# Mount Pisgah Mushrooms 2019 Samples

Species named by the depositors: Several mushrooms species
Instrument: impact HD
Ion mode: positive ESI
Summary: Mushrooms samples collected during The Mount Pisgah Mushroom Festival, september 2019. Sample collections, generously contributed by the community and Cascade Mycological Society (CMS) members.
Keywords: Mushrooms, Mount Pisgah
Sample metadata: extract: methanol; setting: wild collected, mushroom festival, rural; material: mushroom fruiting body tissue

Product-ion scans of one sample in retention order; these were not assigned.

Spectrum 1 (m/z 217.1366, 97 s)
>33%: 84.014, 144.056, 200.109. 8-33%: 88.082, 130.024. <8%: 84.999, 102.026, 143.048, 145.060, 171.127.

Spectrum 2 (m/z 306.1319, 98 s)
>33%: 146.036, 188.049. 8-33%: 130.039, 144.056, 159.068, 189.053, 205.079. <8%: 74.026, 118.037, 170.038.

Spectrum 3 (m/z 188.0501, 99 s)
>33%: 115.027, 142.041, 170.038. 8-33%: 116.025, 118.038, 140.026, 143.045, 146.036. <8%: 91.025, 144.054.

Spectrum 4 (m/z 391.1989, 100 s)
>33%: 230.121. 8-33%: 116.043, 164.085, 170.038, 212.109, 231.127, 307.152, 355.177. <8%: 229.138, 248.134.

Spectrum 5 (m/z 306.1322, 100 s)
>33%: 146.036, 188.050. 8-33%: 130.042, 144.056, 159.068, 189.054, 205.080. <8%: 110.043, 132.055, 170.038.

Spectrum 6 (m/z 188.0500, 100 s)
>33%: 115.027, 142.041, 170.038. 8-33%: 116.024, 118.038, 140.025, 143.046. <8%: 91.024, 117.028, 171.040.

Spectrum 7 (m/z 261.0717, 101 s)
>33%: 170.038. 8-33%: 142.040, 171.042, 188.050. <8%: 115.027, 145.052, 146.036.

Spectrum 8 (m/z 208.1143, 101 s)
>33%: 105.042. 8-33%: 103.026, 148.088. <8%: 77.007, 79.022, 105.017, 106.045.

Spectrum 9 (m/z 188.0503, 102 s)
>33%: 115.027, 142.040, 170.038. 8-33%: 116.025, 118.039, 140.024, 143.048. <8%: 117.029, 146.036, 171.040.

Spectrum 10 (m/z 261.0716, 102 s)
>33%: 170.038. 8-33%: 142.041, 171.042, 188.050. <8%: 115.027, 145.052, 189.053.

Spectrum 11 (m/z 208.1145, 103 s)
>33%: 105.041. 8-33%: 103.026, 148.088. <8%: 106.046.

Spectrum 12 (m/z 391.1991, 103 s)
>33%: 230.121. 8-33%: 116.043, 164.085, 170.038, 212.110, 231.125, 307.153, 355.178, 373.188. <8%: 120.055.

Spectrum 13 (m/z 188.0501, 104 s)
>33%: 115.027, 142.040, 170.038. 8-33%: 116.024, 140.025, 143.048, 171.041. <8%: 118.036, 141.030, 144.056.

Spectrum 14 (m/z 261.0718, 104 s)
>33%: 170.038. 8-33%: 142.041, 171.041, 188.050. <8%: 115.027, 145.052.

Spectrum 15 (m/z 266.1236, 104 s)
>33%: 105.041, 161.037, 164.048. 8-33%: 146.037, 147.020, 165.033, 189.071, 193.030, 203.088, 220.116.

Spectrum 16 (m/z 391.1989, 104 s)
>33%: 230.121, 307.153. 8-33%: 116.043, 159.069, 164.084, 170.037, 188.049, 212.111, 355.178, 373.187.

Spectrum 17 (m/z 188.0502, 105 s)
>33%: 115.027, 142.041, 170.037. 8-33%: 116.024, 140.025, 143.046. <8%: 117.030, 118.037, 141.030, 171.041.

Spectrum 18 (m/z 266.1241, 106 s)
>33%: 105.041, 146.037, 147.021, 161.037, 164.048, 189.071, 193.029, 218.063, 220.116, 250.128.

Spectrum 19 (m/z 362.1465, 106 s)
>33%: 86.065, 97.995, 130.039, 213.031. 8-33%: 124.013, 155.095, 170.038, 195.021, 263.083, 281.100.

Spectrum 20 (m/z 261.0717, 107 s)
>33%: 170.038. 8-33%: 142.041, 171.042, 188.050. <8%: 115.027, 118.038, 145.051.

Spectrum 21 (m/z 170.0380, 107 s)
>33%: 115.027. 8-33%: 116.023, 140.025, 142.040, 170.037. <8%: 114.021, 140.047, 141.031, 143.049, 168.045.

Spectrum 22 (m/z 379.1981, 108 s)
>33%: 156.115, 200.109, 208.040. 8-33%: 86.066, 130.024, 159.091, 194.063, 201.112, 238.054, 295.153.

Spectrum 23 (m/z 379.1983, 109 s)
>33%: 156.114, 200.109. 8-33%: 84.050, 110.044, 130.024, 170.038, 188.049, 208.042, 238.055, 256.067.

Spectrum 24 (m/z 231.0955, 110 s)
>33%: 143.048, 158.073. 8-33%: 118.038, 130.039, 144.055, 154.042, 156.058, 157.066, 159.076, 168.058.

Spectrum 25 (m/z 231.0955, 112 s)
>33%: 143.048, 158.073. 8-33%: 130.040, 144.056, 146.035, 154.041, 156.058, 157.066, 159.075, 168.059.

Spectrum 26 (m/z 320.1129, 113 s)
>33%: 146.037, 159.069, 188.050. 8-33%: 120.054, 130.039, 132.056, 144.054, 158.062, 170.038, 189.054.

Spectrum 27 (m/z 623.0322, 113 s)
>33%: 477.984, 540.004, 623.031. 8-33%: 393.963, 413.969, 415.966, 455.983, 475.989, 541.006, 558.015.

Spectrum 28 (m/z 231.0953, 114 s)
>33%: 158.073. 8-33%: 118.038, 130.040, 143.049, 144.054, 146.036, 154.041, 157.065, 159.076, 168.058.

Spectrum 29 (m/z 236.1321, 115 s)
>33%: 137.082, 178.050, 236.133. 8-33%: 84.051, 86.067, 88.084, 105.043, 135.004, 148.050, 153.018.

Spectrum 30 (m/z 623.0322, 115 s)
>33%: 477.985, 540.002, 623.030. 8-33%: 393.963, 413.968, 415.965, 455.983, 475.988, 541.006, 558.014.

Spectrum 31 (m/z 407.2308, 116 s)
>33%: 230.121, 323.186, 371.209. 8-33%: 86.067, 164.084, 188.047, 196.114, 212.110, 231.123, 324.189.

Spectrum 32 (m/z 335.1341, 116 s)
>33%: 130.039, 140.009, 158.021, 159.069, 170.038, 188.050. 8-33%: 130.024, 132.056, 144.019, 176.034.

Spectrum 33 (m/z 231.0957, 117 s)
>33%: 143.048, 158.073, 168.059. 8-33%: 118.039, 130.040, 144.056, 146.035, 154.041, 157.064, 159.075.

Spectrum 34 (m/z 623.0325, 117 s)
>33%: 540.003, 623.032. 8-33%: 331.941, 393.962, 413.969, 415.966, 455.981, 475.988, 477.984, 558.013.

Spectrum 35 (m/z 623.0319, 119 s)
>33%: 540.003, 623.031. 8-33%: 393.963, 413.968, 415.966, 455.982, 475.989, 477.984, 541.008, 558.015.

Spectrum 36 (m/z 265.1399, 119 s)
>33%: 120.054, 218.064. 8-33%: 72.049, 84.051, 136.037, 149.032, 162.031, 166.063, 216.048, 219.067.

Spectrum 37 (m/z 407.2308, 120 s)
>33%: 164.085, 230.121, 323.185. 8-33%: 86.066, 194.098, 196.115, 210.093, 212.110, 324.188, 371.208.

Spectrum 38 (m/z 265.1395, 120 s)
>33%: 120.054, 218.063. 8-33%: 72.049, 84.998, 121.057, 162.033, 166.064, 216.046. <8%: 116.045, 219.069.

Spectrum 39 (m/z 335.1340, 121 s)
>33%: 86.067, 132.057, 140.009, 144.021, 158.022, 159.069, 170.038. 8-33%: 120.054, 132.076, 145.022.

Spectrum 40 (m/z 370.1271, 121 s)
>33%: 178.051, 238.076. 8-33%: 179.054. <8%: 116.042, 127.062, 129.076, 156.058, 192.070, 206.047, 239.079.

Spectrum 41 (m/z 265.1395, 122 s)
>33%: 120.054, 218.063. 8-33%: 72.049, 84.998, 116.042, 162.033, 166.063, 167.058, 216.045, 219.068.

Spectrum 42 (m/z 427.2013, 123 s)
>33%: 150.068, 216.104, 244.081, 343.154, 373.165. 8-33%: 72.048, 180.081, 198.094, 229.137, 391.178.

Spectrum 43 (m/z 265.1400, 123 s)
>33%: 72.049, 84.998, 120.054, 218.063. 8-33%: 105.004, 116.044, 149.048, 166.064, 167.060. <8%: 216.045.

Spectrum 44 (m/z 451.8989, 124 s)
>33%: 70.032, 111.017, 112.024, 129.076, 143.094, 157.074, 185.071, 199.088, 227.085. 8-33%: 314.124.

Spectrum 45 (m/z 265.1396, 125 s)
>33%: 84.998, 120.054. 8-33%: 72.048, 105.006, 116.044, 121.057, 161.037, 164.048, 166.063, 218.062.

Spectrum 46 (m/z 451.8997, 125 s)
>33%: 70.032, 129.077, 143.094, 157.074, 185.071, 199.088, 227.084, 314.123, 390.189. 8-33%: 297.179.

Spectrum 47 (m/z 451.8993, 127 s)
>33%: 70.032, 129.077, 143.093, 157.074, 185.072, 199.089, 227.086, 314.123, 390.188. 8-33%: 171.092.

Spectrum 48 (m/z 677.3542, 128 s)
>33%: 500.254, 592.300, 592.801, 677.355. 8-33%: 143.093, 157.074, 185.072, 314.124, 500.754, 593.301.

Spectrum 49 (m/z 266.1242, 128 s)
>33%: 84.998, 120.054, 161.037, 164.048. 8-33%: 72.048, 105.006, 193.030, 207.046, 220.115, 266.123.

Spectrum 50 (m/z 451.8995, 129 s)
>33%: 70.033, 129.076, 143.094, 157.074, 185.072, 227.086, 390.189. 8-33%: 171.091, 199.089, 314.124.

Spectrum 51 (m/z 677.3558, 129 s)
>33%: 500.253, 592.298, 592.800, 677.351. 8-33%: 143.093, 185.071, 500.753, 543.769, 593.304, 622.019.

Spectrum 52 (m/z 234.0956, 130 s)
>33%: 105.042. 8-33%: 103.026, 106.044, 234.096. <8%: 77.008, 79.022, 144.053, 170.075, 174.034, 192.044.

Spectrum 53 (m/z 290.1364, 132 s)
>33%: 146.036, 188.050. 8-33%: 86.029, 118.038, 144.056, 147.039, 159.068, 170.038, 186.995, 189.053.

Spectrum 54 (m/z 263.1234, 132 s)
>33%: 84.998, 120.054. 8-33%: 98.031, 103.027, 105.005, 116.043, 130.040, 164.048, 207.046. <8%: 144.078.

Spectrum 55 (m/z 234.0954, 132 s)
>33%: 105.041. 8-33%: 103.026, 110.044, 234.095. <8%: 84.998, 106.044, 123.068, 130.024, 144.053, 164.095.

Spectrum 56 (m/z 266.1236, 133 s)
>33%: 84.998. 8-33%: 105.005, 144.078, 207.046. <8%: 84.050, 120.054, 121.058, 123.018, 153.078, 266.124.

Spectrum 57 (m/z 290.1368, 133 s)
>33%: 146.036, 188.050. 8-33%: 86.030, 118.038, 144.056, 147.039, 159.069, 189.053. <8%: 170.038, 273.109.

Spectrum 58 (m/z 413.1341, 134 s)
>33%: 136.037, 162.018, 281.084. 8-33%: 105.042, 110.043, 129.077, 190.102, 208.041, 234.096. <8%: 235.100.

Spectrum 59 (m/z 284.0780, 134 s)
>33%: 238.069. 8-33%: 239.072, 284.078. <8%: 160.016, 210.072.

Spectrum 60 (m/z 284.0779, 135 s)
>33%: 238.070. 8-33%: 239.073, 284.078. <8%: 160.016, 210.073.
